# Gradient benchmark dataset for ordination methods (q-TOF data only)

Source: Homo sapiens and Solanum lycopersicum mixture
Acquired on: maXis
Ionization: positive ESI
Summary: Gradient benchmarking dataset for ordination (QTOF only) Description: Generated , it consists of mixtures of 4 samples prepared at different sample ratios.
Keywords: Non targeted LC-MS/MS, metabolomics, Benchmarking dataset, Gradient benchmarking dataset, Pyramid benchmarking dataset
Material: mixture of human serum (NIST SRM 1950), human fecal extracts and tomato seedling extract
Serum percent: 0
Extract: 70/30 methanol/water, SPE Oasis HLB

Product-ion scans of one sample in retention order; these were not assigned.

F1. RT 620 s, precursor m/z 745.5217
{mz[375.2492]=100, mz[393.2600]=94, mz[376.2530]=23, mz[394.2637]=21, mz[403.2799]=15, mz[404.2845]=3, mz[395.2662]=3, mz[125.0210]=3, mz[333.2397]=3, mz[405.2915]=2}

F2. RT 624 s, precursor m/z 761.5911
{mz[379.2813]=100, mz[405.2966]=48, mz[380.2846]=22, mz[184.0730]=12, mz[403.2792]=12, mz[406.2992]=12, mz[393.2617]=5, mz[401.2658]=5, mz[402.2705]=5, mz[381.2860]=3}

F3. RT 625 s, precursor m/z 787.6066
{mz[405.2960]=100, mz[184.0729]=27, mz[406.3012]=26, mz[403.2801]=20, mz[433.2927]=19, mz[402.2682]=9, mz[401.2679]=7, mz[404.2854]=4, mz[434.2950]=3, mz[375.2560]=3}

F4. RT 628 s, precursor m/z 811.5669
{mz[433.2910]=100, mz[434.2937]=25, mz[401.2650]=23, mz[402.2667]=6, mz[435.2978]=3, mz[373.2334]=3, mz[184.0726]=3, mz[435.2613]=1}

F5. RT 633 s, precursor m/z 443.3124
{mz[165.0912]=100, mz[203.1064]=21, mz[149.0948]=17, mz[443.3121]=11, mz[137.0951]=9, mz[177.0927]=7, mz[189.0928]=6, mz[191.1068]=5, mz[166.0949]=5, mz[217.1210]=3}

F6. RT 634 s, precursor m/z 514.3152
{mz[178.0496]=100, mz[372.2532]=70, mz[412.2853]=55, mz[238.0692]=54, mz[160.0399]=49, mz[514.3161]=33, mz[134.0609]=23, mz[354.2376]=21, mz[373.2575]=19, mz[413.2851]=19}

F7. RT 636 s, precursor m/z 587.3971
{mz[209.1187]=100, mz[375.2200]=63, mz[218.1249]=57, mz[398.2582]=24, mz[357.2090]=21, mz[113.0600]=17, mz[417.2311]=15, mz[376.2220]=14, mz[399.2193]=13, mz[398.7584]=13}

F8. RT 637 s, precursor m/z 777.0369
{mz[401.2655]=100, mz[398.2579]=18, mz[402.2691]=15, mz[398.7596]=9, mz[209.1191]=7, mz[218.1248]=6, mz[399.2608]=3, mz[125.0207]=2, mz[375.2202]=1}

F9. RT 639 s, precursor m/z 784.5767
{mz[401.2650]=100, mz[402.2684]=57, mz[403.2713]=24, mz[405.2964]=22, mz[406.2985]=5, mz[404.2741]=3, mz[125.0202]=2, mz[301.2513]=2, mz[184.0735]=2, mz[398.7608]=2}

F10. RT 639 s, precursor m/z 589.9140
{mz[209.1190]=100, mz[375.2194]=64, mz[218.1245]=49, mz[357.2097]=28, mz[398.2574]=21, mz[417.2312]=19, mz[113.0596]=18, mz[399.2180]=17, mz[333.2066]=15, mz[398.7603]=13}

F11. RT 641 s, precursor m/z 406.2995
{mz[406.2982]=100, mz[183.0323]=49, mz[345.2708]=45, mz[169.0130]=30, mz[95.0502]=27, mz[345.2346]=26, mz[140.9871]=23, mz[131.0846]=23, mz[253.0693]=22, mz[371.1880]=22}

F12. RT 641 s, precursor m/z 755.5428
{mz[401.2652]=100, mz[377.2651]=31, mz[402.2689]=24, mz[378.2680]=9, mz[405.2988]=3, mz[209.1194]=3, mz[403.2674]=3, mz[125.0208]=2, mz[218.1242]=2, mz[398.2612]=2}

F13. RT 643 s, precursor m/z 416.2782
{mz[165.0907]=100, mz[136.0393]=18, mz[164.0832]=15, mz[152.0339]=10, mz[137.0963]=9, mz[205.1213]=7, mz[166.0945]=6, mz[154.0514]=5, mz[191.1066]=5, mz[400.2957]=4}

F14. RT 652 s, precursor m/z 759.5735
{mz[405.2967]=100, mz[377.2655]=65, mz[406.3001]=20, mz[378.2693]=16, mz[379.2797]=10, mz[401.2659]=6, mz[184.0723]=3, mz[402.2701]=3, mz[407.3033]=2, mz[380.2826]=1}

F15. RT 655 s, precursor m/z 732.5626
{mz[379.2809]=100, mz[377.2656]=44, mz[376.2730]=11, mz[378.2686]=10, mz[380.2843]=10, mz[376.7751]=5, mz[375.2644]=1, mz[244.1505]=1, mz[339.2203]=1}

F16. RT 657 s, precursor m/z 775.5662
{mz[419.2757]=100, mz[379.2811]=32, mz[420.2797]=28, mz[380.2838]=7, mz[377.2643]=5, mz[416.3110]=4, mz[421.2826]=4, mz[359.2539]=4, mz[401.2648]=3, mz[417.3149]=2}

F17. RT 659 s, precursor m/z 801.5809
{mz[419.2755]=100, mz[403.2811]=58, mz[420.2813]=28, mz[405.2953]=22, mz[404.2853]=16, mz[402.2691]=7, mz[406.3016]=5, mz[401.2668]=5, mz[421.2857]=5, mz[359.2539]=2}

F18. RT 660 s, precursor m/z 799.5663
{mz[419.2762]=100, mz[403.2809]=42, mz[420.2794]=24, mz[404.2840]=11, mz[421.2831]=3, mz[405.2887]=3, mz[359.2560]=2, mz[401.2674]=2}

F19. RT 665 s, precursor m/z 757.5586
{mz[403.2816]=100, mz[377.2654]=45, mz[404.2849]=28, mz[378.2691]=11, mz[405.2906]=4, mz[184.0730]=3, mz[379.2762]=2, mz[357.2798]=2}

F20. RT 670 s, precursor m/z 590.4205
{mz[210.1272]=100, mz[359.2251]=87, mz[377.2354]=71, mz[401.2365]=41, mz[219.1326]=39, mz[400.2726]=37, mz[321.2768]=30, mz[400.7745]=24, mz[419.2445]=23, mz[360.2282]=19}

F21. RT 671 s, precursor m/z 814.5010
{mz[375.1972]=100, mz[374.1896]=45, mz[435.2184]=38, mz[332.1793]=37, mz[417.2074]=37, mz[376.2010]=25, mz[333.1854]=14, mz[184.0733]=13, mz[364.1691]=12, mz[434.2101]=12}

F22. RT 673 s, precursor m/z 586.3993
{mz[277.2513]=100, mz[295.2626]=79, mz[113.0601]=33, mz[437.2173]=26, mz[278.2543]=23, mz[197.0464]=21, mz[303.2700]=21, mz[173.0100]=21, mz[321.2801]=20, mz[296.2652]=19}

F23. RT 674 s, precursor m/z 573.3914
{mz[277.2517]=100, mz[295.2620]=32, mz[278.2550]=24, mz[113.0591]=23, mz[197.0461]=17, mz[183.0315]=16, mz[209.0826]=16, mz[173.0107]=15, mz[187.0262]=13, mz[95.0498]=10}

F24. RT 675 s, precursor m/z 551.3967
{mz[351.2222]=100, mz[206.1244]=61, mz[219.0177]=58, mz[369.2305]=57, mz[295.2643]=51, mz[549.2482]=47, mz[113.0592]=35, mz[215.1285]=34, mz[374.2542]=29, mz[277.2520]=25}

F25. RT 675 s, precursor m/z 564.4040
{mz[277.2523]=100, mz[113.0606]=49, mz[278.2537]=35, mz[295.2599]=32, mz[351.2190]=19, mz[187.0276]=14, mz[199.0421]=14, mz[369.2317]=13, mz[189.0218]=12, mz[206.1254]=12}

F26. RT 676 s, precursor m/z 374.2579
{mz[113.0600]=100, mz[351.2201]=90, mz[295.2629]=79, mz[277.2528]=52, mz[98.9760]=45, mz[125.0195]=41, mz[369.2293]=39, mz[95.0481]=25, mz[333.2151]=23, mz[177.0074]=21}

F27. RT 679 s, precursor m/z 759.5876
{mz[377.2652]=100, mz[403.2809]=96, mz[404.2839]=25, mz[378.2681]=25, mz[405.2935]=11, mz[184.0730]=10, mz[379.2708]=4, mz[125.0192]=4, mz[406.2974]=2, mz[295.2597]=1}

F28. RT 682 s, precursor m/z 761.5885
{mz[403.2817]=100, mz[404.2835]=33, mz[184.0727]=24, mz[381.2962]=20, mz[377.2661]=11, mz[405.2944]=10, mz[378.2679]=7, mz[382.3026]=4, mz[125.0190]=2, mz[406.2980]=2}

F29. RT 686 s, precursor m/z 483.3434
{mz[483.3470]=100, mz[228.2333]=50, mz[283.2628]=38, mz[465.3325]=19, mz[246.2451]=10, mz[481.3429]=10, mz[466.3402]=9, mz[255.2128]=8, mz[234.0416]=8, mz[229.2368]=8}

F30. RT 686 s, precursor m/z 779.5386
{mz[403.2808]=100, mz[399.2499]=92, mz[400.2523]=30, mz[404.2839]=20, mz[184.0723]=13, mz[401.2591]=6, mz[405.2887]=3, mz[403.2038]=2, mz[419.3170]=1, mz[399.1576]=1}

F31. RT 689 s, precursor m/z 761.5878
{mz[403.2809]=100, mz[381.2964]=29, mz[404.2845]=26, mz[382.3009]=8, mz[399.2502]=7, mz[400.2525]=7, mz[184.0726]=6, mz[405.2888]=4, mz[401.2551]=2, mz[383.3044]=1}

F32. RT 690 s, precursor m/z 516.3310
{mz[178.0491]=100, mz[160.0392]=61, mz[238.0704]=52, mz[134.0601]=32, mz[196.0594]=15, mz[179.0531]=11, mz[132.0446]=9, mz[161.0424]=6, mz[197.0806]=5, mz[239.0760]=4}

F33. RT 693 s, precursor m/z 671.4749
{mz[176.9664]=100, mz[671.4839]=99, mz[166.9870]=82, mz[174.9872]=77, mz[209.0812]=73, mz[137.1299]=72, mz[123.1173]=69, mz[341.3042]=67, mz[281.2828]=59, mz[181.0532]=54}

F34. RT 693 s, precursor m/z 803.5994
{mz[445.2919]=100, mz[385.2703]=32, mz[446.2941]=29, mz[403.2803]=18, mz[125.0207]=12, mz[381.2970]=9, mz[386.2767]=7, mz[421.2961]=5, mz[404.2866]=4, mz[447.2990]=4}

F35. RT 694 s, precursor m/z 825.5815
{mz[445.2921]=100, mz[403.2804]=95, mz[446.2958]=30, mz[404.2857]=26, mz[385.2699]=24, mz[125.0203]=11, mz[386.2752]=5, mz[447.3038]=4, mz[405.2914]=2, mz[446.2335]=1}

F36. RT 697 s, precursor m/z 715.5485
{mz[335.2550]=100, mz[403.2811]=73, mz[336.2587]=20, mz[404.2840]=17, mz[177.0537]=10, mz[405.2900]=2, mz[145.0292]=2, mz[125.0203]=2, mz[337.2653]=1}

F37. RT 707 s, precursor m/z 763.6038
{mz[379.2814]=100, mz[407.3120]=46, mz[380.2846]=22, mz[408.3177]=13, mz[184.0725]=9, mz[381.2894]=3, mz[404.2851]=2, mz[403.2760]=2, mz[409.3185]=1}

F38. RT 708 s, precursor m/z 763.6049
{mz[379.2807]=100, mz[407.3122]=45, mz[380.2843]=23, mz[408.3163]=13, mz[381.2877]=3, mz[184.0724]=3, mz[404.2840]=2, mz[409.3188]=2, mz[403.2829]=1}

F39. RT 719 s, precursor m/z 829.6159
{mz[447.3075]=100, mz[405.2974]=34, mz[448.3111]=24, mz[406.2998]=8, mz[449.3153]=5, mz[403.2816]=4, mz[443.2749]=3, mz[387.2868]=3, mz[444.2811]=2, mz[407.3061]=2}

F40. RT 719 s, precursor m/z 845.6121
{mz[447.3072]=100, mz[421.2924]=37, mz[448.3121]=28, mz[422.2948]=9, mz[418.3285]=7, mz[449.3050]=5, mz[444.2821]=5, mz[443.2746]=4, mz[387.2906]=4, mz[419.3192]=3}

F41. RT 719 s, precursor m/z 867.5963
{mz[447.3076]=100, mz[443.2768]=56, mz[485.3594]=38, mz[444.2810]=17, mz[448.3105]=13, mz[486.3634]=11, mz[383.2563]=4, mz[387.2886]=2, mz[445.2826]=2, mz[487.3687]=2}

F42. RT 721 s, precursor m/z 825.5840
{mz[447.3077]=100, mz[443.2766]=35, mz[405.2975]=10, mz[444.2811]=8, mz[448.3131]=6, mz[383.2505]=3, mz[387.2856]=3, mz[403.2808]=3, mz[406.2990]=3, mz[401.2625]=1}

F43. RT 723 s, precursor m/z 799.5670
{mz[447.3076]=100, mz[448.3113]=25, mz[375.2492]=16, mz[449.3125]=3, mz[376.2549]=3, mz[387.2873]=2, mz[421.2925]=2, mz[184.0743]=1, mz[405.2969]=1}

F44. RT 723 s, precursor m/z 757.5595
{mz[375.2501]=100, mz[405.2974]=65, mz[376.2536]=27, mz[184.0727]=19, mz[406.3000]=19, mz[377.2592]=4, mz[403.2784]=3, mz[407.3030]=3, mz[377.3005]=2, mz[404.2873]=2}

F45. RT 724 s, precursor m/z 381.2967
{mz[189.0042]=100, mz[185.0092]=80, mz[174.9871]=61, mz[199.0241]=48, mz[191.0012]=48, mz[203.0211]=45, mz[153.0199]=38, mz[176.9867]=36, mz[142.9999]=32, mz[157.0143]=31}

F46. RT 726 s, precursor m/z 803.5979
{mz[405.2972]=100, mz[421.2909]=60, mz[406.3000]=25, mz[419.2736]=18, mz[422.2968]=12, mz[407.3035]=5, mz[420.2800]=5, mz[184.0730]=3, mz[361.2734]=3, mz[323.2937]=2}

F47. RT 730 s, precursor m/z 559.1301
{mz[559.1318]=100, mz[225.0412]=8, mz[299.0626]=8, mz[301.0565]=6, mz[287.0089]=6, mz[223.0651]=6, mz[357.0651]=6, mz[226.0416]=6, mz[285.0087]=4, mz[356.0677]=4}

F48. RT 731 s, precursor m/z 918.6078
{mz[490.2936]=100, mz[491.2989]=32, mz[337.2508]=20, mz[508.3035]=11, mz[492.3054]=7, mz[319.2405]=5, mz[357.2776]=4, mz[338.2533]=4, mz[526.3176]=4, mz[864.5748]=3}

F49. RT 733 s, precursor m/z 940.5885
{mz[940.5889]=100, mz[415.2792]=6, mz[548.2905]=5, mz[569.2623]=5, mz[490.2978]=4}

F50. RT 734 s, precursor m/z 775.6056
{mz[393.2964]=100, mz[405.2943]=41, mz[394.3016]=36, mz[407.3106]=15, mz[184.0753]=12, mz[773.5431]=11, mz[403.2808]=9, mz[443.2820]=8, mz[406.2995]=7, mz[384.1750]=4}

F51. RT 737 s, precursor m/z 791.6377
{mz[407.3128]=100, mz[408.3173]=30, mz[405.2967]=30, mz[406.2986]=8, mz[184.0736]=7, mz[409.3150]=4, mz[313.2760]=2, mz[404.2832]=2, mz[403.2790]=2, mz[393.2933]=2}

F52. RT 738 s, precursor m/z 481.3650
{mz[481.3677]=100, mz[479.3581]=7, mz[209.0739]=4, mz[93.0706]=4, mz[283.2610]=4, mz[228.8744]=4, mz[363.0887]=4, mz[377.2392]=4}

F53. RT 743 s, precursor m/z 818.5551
{mz[299.2578]=100, mz[280.2643]=25, mz[658.4800]=25, mz[422.3295]=24, mz[262.2534]=19, mz[300.2597]=19, mz[360.2242]=18, mz[640.4697]=12, mz[659.4854]=12, mz[184.0714]=9}

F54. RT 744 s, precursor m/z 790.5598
{mz[407.3131]=100, mz[313.2726]=73, mz[184.0724]=54, mz[408.3196]=31, mz[262.2529]=21, mz[672.4997]=20, mz[673.4985]=16, mz[184.0491]=10, mz[185.0814]=10, mz[314.2724]=10}

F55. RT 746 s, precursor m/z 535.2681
{mz[535.2709]=100, mz[507.2792]=12, mz[435.2542]=7, mz[447.2211]=6, mz[508.2801]=3, mz[434.2503]=3, mz[448.2238]=3, mz[506.2303]=3, mz[434.2176]=3, mz[461.2151]=2}

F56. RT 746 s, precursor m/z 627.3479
{mz[624.0303]=100, mz[182.0494]=88, mz[250.1108]=44, mz[194.0508]=37, mz[265.0704]=33, mz[243.0891]=21, mz[625.0286]=20, mz[560.3283]=14, mz[196.0657]=13, mz[251.1163]=10}

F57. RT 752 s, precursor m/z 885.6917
{mz[454.3405]=100, mz[455.3466]=34, mz[885.6965]=12, mz[492.3067]=5, mz[456.3530]=5, mz[339.2652]=3, mz[602.3964]=3, mz[493.3088]=3, mz[305.2775]=2, mz[172.0494]=2}

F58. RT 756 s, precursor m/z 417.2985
{mz[151.0754]=100, mz[191.1052]=22, mz[152.0783]=19, mz[161.1307]=16, mz[273.2204]=16, mz[255.2102]=12, mz[123.0793]=9, mz[177.0904]=6, mz[192.1098]=4, mz[165.0896]=4}

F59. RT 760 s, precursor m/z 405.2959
{mz[405.2940]=100, mz[113.0603]=18, mz[323.2961]=9, mz[123.0813]=5, mz[161.1297]=5, mz[403.3262]=4, mz[95.0464]=4}

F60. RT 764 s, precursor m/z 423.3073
{mz[136.0395]=100, mz[423.3064]=44, mz[421.3173]=22, mz[420.3121]=20, mz[108.0443]=19, mz[137.0414]=15, mz[110.0608]=9, mz[403.3011]=8, mz[363.2852]=5, mz[144.0819]=5}

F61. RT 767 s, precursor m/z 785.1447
{mz[184.0729]=100, mz[785.1467]=20, mz[464.2791]=4, mz[185.0779]=3, mz[525.5052]=3, mz[524.5002]=2, mz[125.0018]=2, mz[149.0938]=2, mz[783.5138]=2, mz[423.3075]=2}

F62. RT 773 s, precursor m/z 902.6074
{mz[492.3110]=100, mz[493.3127]=37, mz[339.2676]=18, mz[357.2783]=13, mz[494.3160]=8, mz[340.2725]=6, mz[236.0954]=4, mz[321.2593]=3, mz[396.2097]=3, mz[243.2089]=3}

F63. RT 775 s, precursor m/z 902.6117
{mz[492.3092]=100, mz[493.3116]=34, mz[339.2641]=14, mz[357.2774]=12, mz[201.1621]=8, mz[494.3185]=6, mz[321.2535]=6, mz[490.2951]=5, mz[236.0906]=4, mz[358.2790]=3}

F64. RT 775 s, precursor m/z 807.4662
{mz[184.0737]=100, mz[301.1522]=45, mz[180.1014]=42, mz[462.2006]=18, mz[302.1586]=17, mz[666.3936]=13, mz[297.1257]=9, mz[461.1952]=9, mz[501.3164]=8, mz[185.0808]=8}

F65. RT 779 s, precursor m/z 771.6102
{mz[385.2708]=100, mz[386.2728]=24, mz[409.3302]=23, mz[357.2793]=13, mz[358.2794]=12, mz[410.3302]=8, mz[184.0731]=5, mz[387.2757]=4, mz[769.5189]=3, mz[359.2840]=3}

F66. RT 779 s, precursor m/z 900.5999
{mz[508.3056]=100, mz[355.2632]=69, mz[864.5829]=52, mz[337.2521]=33, mz[309.2585]=32, mz[357.2737]=29, mz[509.3136]=28, mz[865.5791]=24, mz[339.2641]=16, mz[492.3096]=15}

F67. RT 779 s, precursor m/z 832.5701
{mz[313.2725]=100, mz[672.4974]=26, mz[262.2520]=24, mz[422.3242]=24, mz[314.2756]=24, mz[360.2264]=18, mz[449.3211]=15, mz[654.4852]=14, mz[404.3155]=13, mz[280.2634]=12}

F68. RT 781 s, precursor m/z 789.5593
{mz[789.5616]=100, mz[184.0720]=51, mz[403.2863]=13, mz[295.1501]=9, mz[415.2815]=7, mz[397.2670]=7, mz[409.3278]=6, mz[381.1578]=6, mz[381.1886]=5, mz[771.5601]=4}

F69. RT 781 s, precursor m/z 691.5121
{mz[691.5101]=100, mz[409.2520]=43, mz[353.2315]=26, mz[689.5007]=20, mz[410.2614]=14, mz[354.2366]=7, mz[342.2401]=7, mz[357.2771]=6, mz[688.5549]=6, mz[409.3288]=6}

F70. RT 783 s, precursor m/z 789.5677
{mz[184.0724]=100, mz[789.5623]=81, mz[787.5474]=18, mz[362.3043]=9, mz[415.2747]=7, mz[185.0767]=6, mz[195.0630]=6, mz[196.0623]=6, mz[397.2786]=6, mz[295.1491]=5}

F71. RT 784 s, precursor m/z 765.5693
{mz[357.2804]=100, mz[355.2621]=32, mz[356.2620]=14, mz[184.0704]=12, mz[337.2514]=10, mz[729.5450]=10, mz[358.2829]=10, mz[309.2592]=9, mz[261.1830]=7, mz[373.2770]=7}

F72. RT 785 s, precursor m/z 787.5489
{mz[184.0730]=100, mz[787.5458]=37, mz[395.2527]=8, mz[185.0758]=6, mz[362.2982]=3, mz[396.2722]=3, mz[397.2746]=2, mz[785.5091]=2, mz[182.0550]=2, mz[214.0605]=2}

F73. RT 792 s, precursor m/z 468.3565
{mz[468.3559]=100, mz[186.0630]=28, mz[305.2774]=17, mz[306.2805]=3, mz[189.0469]=3, mz[213.0360]=3, mz[209.8773]=3, mz[256.2590]=3}

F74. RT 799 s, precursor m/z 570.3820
{mz[182.0490]=100, mz[250.1116]=33, mz[570.3812]=27, mz[194.0502]=24, mz[196.0637]=21, mz[514.3232]=19, mz[502.3199]=17, mz[302.0644]=16, mz[515.3224]=10, mz[183.0544]=6}

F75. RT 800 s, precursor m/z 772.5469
{mz[362.3044]=100, mz[363.3102]=28, mz[313.2723]=25, mz[184.0726]=15, mz[380.3134]=9, mz[142.0869]=7, mz[342.2780]=6, mz[460.2744]=5, mz[314.2768]=4, mz[772.5462]=4}

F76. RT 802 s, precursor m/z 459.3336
{mz[144.0793]=100, mz[223.0869]=17, mz[225.1008]=13, mz[224.0948]=8, mz[226.1056]=5, mz[145.0790]=5, mz[165.0904]=5, mz[347.1461]=5, mz[221.1161]=5, mz[328.2404]=5}

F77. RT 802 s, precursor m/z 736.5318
{mz[736.5336]=100, mz[184.0738]=17, mz[592.4343]=16, mz[610.4398]=13, mz[717.5201]=10, mz[718.5239]=8, mz[593.4379]=7, mz[109.1021]=4, mz[612.4577]=4, mz[343.2793]=4}

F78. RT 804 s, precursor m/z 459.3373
{mz[224.0937]=100, mz[459.3335]=55, mz[225.0990]=31, mz[237.1026]=18, mz[144.0813]=16, mz[223.0869]=11, mz[432.3403]=5, mz[239.1362]=5, mz[145.0912]=4, mz[238.1066]=4}

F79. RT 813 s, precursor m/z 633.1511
{mz[633.1494]=100, mz[357.0662]=15, mz[225.0517]=9, mz[223.0617]=7, mz[299.0629]=6, mz[287.0019]=5, mz[285.0099]=5, mz[358.0641]=5, mz[301.0565]=5, mz[286.0116]=4}

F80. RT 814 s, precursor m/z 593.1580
{mz[285.0091]=100, mz[355.0681]=78, mz[299.0614]=70, mz[142.9387]=59, mz[239.0939]=56, mz[167.0561]=30, mz[356.0714]=27, mz[357.0698]=22, mz[418.9929]=22, mz[344.9754]=22}

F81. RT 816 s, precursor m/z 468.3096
{mz[450.2993]=100, mz[468.3095]=43, mz[246.0776]=33, mz[451.3020]=32, mz[228.0656]=29, mz[229.0678]=7, mz[216.0607]=6, mz[452.2966]=5, mz[434.2646]=5, mz[247.0762]=4}

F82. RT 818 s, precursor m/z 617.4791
{mz[335.2177]=100, mz[617.4725]=73, mz[540.0096]=68, mz[558.0138]=47, mz[477.9860]=41, mz[336.2212]=37, mz[475.9887]=19, mz[413.9732]=17, mz[339.2456]=15, mz[615.4455]=14}

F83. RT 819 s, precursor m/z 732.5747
{mz[414.3018]=100, mz[184.0697]=41, mz[339.2733]=29, mz[415.3056]=17, mz[215.1792]=14, mz[158.0811]=9, mz[133.1063]=8, mz[238.1468]=8, mz[201.1609]=7, mz[203.1780]=7}

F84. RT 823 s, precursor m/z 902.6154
{mz[492.3084]=100, mz[493.3142]=33, mz[357.2753]=13, mz[339.2708]=10, mz[494.3198]=7, mz[236.0938]=6, mz[492.2263]=5, mz[321.2528]=5, mz[340.2670]=5, mz[510.3206]=5}

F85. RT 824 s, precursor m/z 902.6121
{mz[492.3099]=100, mz[493.3126]=31, mz[339.2664]=13, mz[357.2789]=10, mz[494.3171]=5, mz[510.3201]=5, mz[321.2577]=4, mz[340.2711]=3, mz[236.0906]=3, mz[849.5818]=2}

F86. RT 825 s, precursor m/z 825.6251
{mz[397.3089]=100, mz[398.3110]=26, mz[357.2774]=15, mz[287.1963]=4, mz[358.2766]=3, mz[399.3170]=3, mz[213.1649]=3, mz[379.3033]=3, mz[492.3100]=3, mz[201.1635]=3}

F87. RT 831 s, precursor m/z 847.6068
{mz[847.6016]=100, mz[455.3126]=8, mz[184.0753]=4, mz[845.6475]=3, mz[219.2091]=3, mz[437.1919]=3, mz[845.5709]=3, mz[312.1078]=3, mz[844.5156]=3, mz[153.0935]=3}

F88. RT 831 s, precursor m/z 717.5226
{mz[435.2677]=100, mz[717.5242]=92, mz[715.5167]=46, mz[436.2727]=37, mz[333.2427]=14, mz[264.2689]=12, mz[435.2198]=11, mz[417.2658]=11, mz[415.2430]=9, mz[433.2482]=7}

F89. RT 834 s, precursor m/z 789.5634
{mz[789.5641]=100, mz[184.0719]=19, mz[415.2795]=6, mz[397.2696]=5, mz[185.0772]=3, mz[357.2766]=1, mz[416.2821]=1, mz[358.2832]=1, mz[786.5980]=1, mz[398.2761]=1}

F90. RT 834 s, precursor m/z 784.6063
{mz[184.0727]=100, mz[357.2771]=68, mz[358.2820]=21, mz[339.2695]=5, mz[185.0771]=4, mz[221.1548]=3, mz[359.2863]=3, mz[375.2948]=3, mz[124.9972]=2, mz[275.1916]=2}

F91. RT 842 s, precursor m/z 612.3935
{mz[182.0495]=100, mz[612.3943]=40, mz[196.0643]=27, mz[556.3274]=26, mz[250.1122]=25, mz[194.0497]=22, mz[544.3326]=22, mz[557.3377]=14, mz[545.3328]=13, mz[252.1153]=8}

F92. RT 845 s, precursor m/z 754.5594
{mz[754.5634]=100, mz[184.0727]=80, mz[342.2832]=18, mz[362.3012]=13, mz[454.2835]=8, mz[360.2848]=8, mz[357.2724]=7, mz[268.1296]=7, mz[752.5250]=7, mz[125.0018]=6}

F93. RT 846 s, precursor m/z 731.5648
{mz[414.2997]=100, mz[357.2778]=57, mz[339.2662]=43, mz[184.0731]=28, mz[358.2805]=22, mz[415.3079]=18, mz[321.2551]=15, mz[215.1772]=11, mz[158.0802]=11, mz[201.1624]=11}

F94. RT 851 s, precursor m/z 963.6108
{mz[963.5977]=100, mz[683.3557]=12, mz[159.1181]=5, mz[95.0755]=5, mz[338.2938]=5, mz[521.3019]=4, mz[97.0629]=4, mz[215.1337]=4}

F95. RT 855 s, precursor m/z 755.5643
{mz[184.0731]=100, mz[755.5622]=29, mz[753.5417]=6, mz[343.2810]=5, mz[752.5367]=3, mz[455.3019]=3, mz[454.2721]=3, mz[342.2809]=2, mz[465.3307]=2, mz[165.0874]=2}

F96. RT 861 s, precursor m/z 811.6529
{mz[184.0734]=100, mz[552.5381]=16, mz[365.3181]=14, mz[809.5696]=10, mz[553.5392]=7, mz[185.0744]=5, mz[366.3222]=4, mz[357.2750]=2, mz[308.2870]=2, mz[186.0725]=2}

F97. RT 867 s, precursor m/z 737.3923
{mz[342.2791]=100, mz[705.3647]=22, mz[343.2784]=21, mz[306.2774]=16, mz[706.3619]=15, mz[184.0735]=14, mz[286.0253]=14, mz[318.0484]=13, mz[707.3582]=12, mz[735.5399]=10}

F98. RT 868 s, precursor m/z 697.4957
{mz[401.2632]=100, mz[697.4955]=82, mz[264.2672]=63, mz[402.2701]=24, mz[524.5026]=21, mz[321.2386]=11, mz[265.2694]=10, mz[695.5214]=9, mz[165.1344]=9, mz[163.1108]=9}

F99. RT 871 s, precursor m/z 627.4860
{mz[624.0327]=100, mz[145.0610]=43, mz[625.0334]=36, mz[223.2054]=32, mz[266.2471]=18, mz[311.2943]=18, mz[340.3540]=16, mz[542.0042]=14, mz[294.2444]=13, mz[252.2312]=13}

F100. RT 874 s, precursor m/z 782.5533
{mz[464.2816]=100, mz[184.0719]=83, mz[339.2683]=23, mz[465.2854]=21, mz[126.0210]=14, mz[321.2519]=12, mz[208.0668]=10, mz[466.2786]=10, mz[340.2690]=9, mz[354.1700]=8}

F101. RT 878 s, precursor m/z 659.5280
{mz[377.2675]=100, mz[378.2663]=15, mz[657.5098]=12, mz[495.2679]=11, mz[551.3278]=9, mz[125.0226]=8, mz[109.0964]=8, mz[291.2405]=7, mz[166.0979]=7, mz[421.2830]=7}

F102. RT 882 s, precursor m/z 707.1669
{mz[707.1695]=100, mz[357.0701]=23, mz[355.0679]=18, mz[299.0583]=11, mz[551.3372]=10, mz[361.0223]=10, mz[287.0125]=9, mz[301.0669]=8, mz[607.3914]=8, mz[360.0282]=8}

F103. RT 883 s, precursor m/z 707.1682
{mz[707.1678]=100, mz[299.0616]=10, mz[356.0704]=9, mz[355.0683]=9, mz[357.0674]=9, mz[300.0651]=8, mz[223.0668]=7, mz[361.0228]=6, mz[301.0573]=6, mz[287.0079]=6}

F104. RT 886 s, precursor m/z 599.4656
{mz[599.4648]=100, mz[319.2220]=31, mz[164.9216]=8, mz[320.2250]=8, mz[263.2388]=8, mz[307.1091]=6, mz[282.2446]=6, mz[283.2559]=6, mz[597.5992]=6, mz[295.1700]=5}

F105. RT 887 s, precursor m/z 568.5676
{mz[311.2950]=100, mz[568.5637]=93, mz[284.2952]=88, mz[312.3282]=49, mz[283.2628]=46, mz[285.2957]=20, mz[312.2953]=20, mz[282.2810]=13, mz[313.3265]=12, mz[302.3005]=12}

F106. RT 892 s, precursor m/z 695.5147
{mz[695.5183]=100, mz[415.2423]=17, mz[317.2055]=15, mz[401.2640]=12, mz[693.5187]=11, mz[693.4708]=6, mz[318.2080]=6, mz[145.0994]=5, mz[215.1427]=4, mz[313.2144]=4}

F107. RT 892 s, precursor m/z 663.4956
{mz[663.4906]=100, mz[495.2660]=43, mz[551.3292]=32, mz[660.5305]=27, mz[576.4609]=22, mz[497.2720]=19, mz[552.3320]=18, mz[439.1967]=18, mz[377.2661]=17, mz[577.4623]=16}

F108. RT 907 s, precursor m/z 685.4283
{mz[685.4315]=100, mz[403.2779]=31, mz[574.4965]=8, mz[404.2867]=6, mz[261.2219]=6, mz[365.1647]=4, mz[317.2637]=4, mz[573.4822]=4, mz[683.4126]=4, mz[309.2539]=3}

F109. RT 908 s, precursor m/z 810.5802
{mz[184.0725]=100, mz[492.3076]=41, mz[339.2675]=21, mz[493.3071]=17, mz[185.0767]=5, mz[321.2502]=4, mz[382.2071]=4, mz[810.5803]=4, mz[494.3277]=4, mz[236.0880]=4}

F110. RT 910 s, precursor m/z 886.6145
{mz[494.3264]=100, mz[495.3280]=29, mz[357.2738]=14, mz[341.2815]=14, mz[851.5965]=6, mz[323.2740]=6, mz[492.3151]=6, mz[496.3304]=6, mz[342.2852]=5, mz[339.2654]=4}

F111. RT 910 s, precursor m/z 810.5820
{mz[184.0725]=100, mz[492.3103]=46, mz[339.2671]=17, mz[493.3061]=16, mz[236.0925]=9, mz[201.1653]=7, mz[229.1553]=6, mz[185.0743]=6, mz[340.2691]=5, mz[175.1508]=5}

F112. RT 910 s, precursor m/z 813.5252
{mz[184.0719]=100, mz[492.3125]=85, mz[813.5265]=40, mz[339.2713]=30, mz[493.3137]=29, mz[185.0736]=13, mz[711.4967]=10, mz[215.1774]=9, mz[189.1221]=7, mz[811.5942]=7}

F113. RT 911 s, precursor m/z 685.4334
{mz[685.4340]=100, mz[403.2813]=10, mz[404.2872]=3, mz[573.4775]=2, mz[123.0460]=2, mz[179.0733]=1, mz[313.2797]=1, mz[683.4715]=1, mz[405.2892]=1, mz[135.1201]=1}

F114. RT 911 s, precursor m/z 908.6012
{mz[908.6024]=100, mz[124.0863]=9, mz[415.2795]=8, mz[906.5963]=7, mz[516.2825]=7, mz[195.1136]=5, mz[685.5245]=4}

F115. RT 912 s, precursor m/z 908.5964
{mz[908.5997]=100, mz[906.5751]=11, mz[685.4257]=7, mz[516.3073]=7, mz[247.1663]=6, mz[686.4291]=5, mz[415.2880]=5, mz[245.1390]=4, mz[484.2955]=4, mz[863.5855]=4}

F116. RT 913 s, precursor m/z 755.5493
{mz[184.0720]=100, mz[347.1809]=83, mz[182.0547]=34, mz[195.0608]=28, mz[755.5386]=20, mz[348.1885]=19, mz[361.2013]=17, mz[753.5204]=17, mz[214.0437]=17, mz[349.1982]=15}

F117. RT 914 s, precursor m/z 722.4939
{mz[685.4347]=100, mz[551.3259]=54, mz[495.2640]=33, mz[607.3917]=27, mz[552.3308]=23, mz[663.4574]=17, mz[496.2637]=13, mz[608.3994]=13, mz[439.2038]=8, mz[685.3669]=7}

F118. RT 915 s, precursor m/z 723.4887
{mz[685.4353]=100, mz[686.4391]=21, mz[495.2644]=19, mz[551.3281]=18, mz[607.3886]=15, mz[663.4545]=9, mz[552.3303]=9, mz[608.3948]=7, mz[496.2668]=6, mz[664.4536]=5}
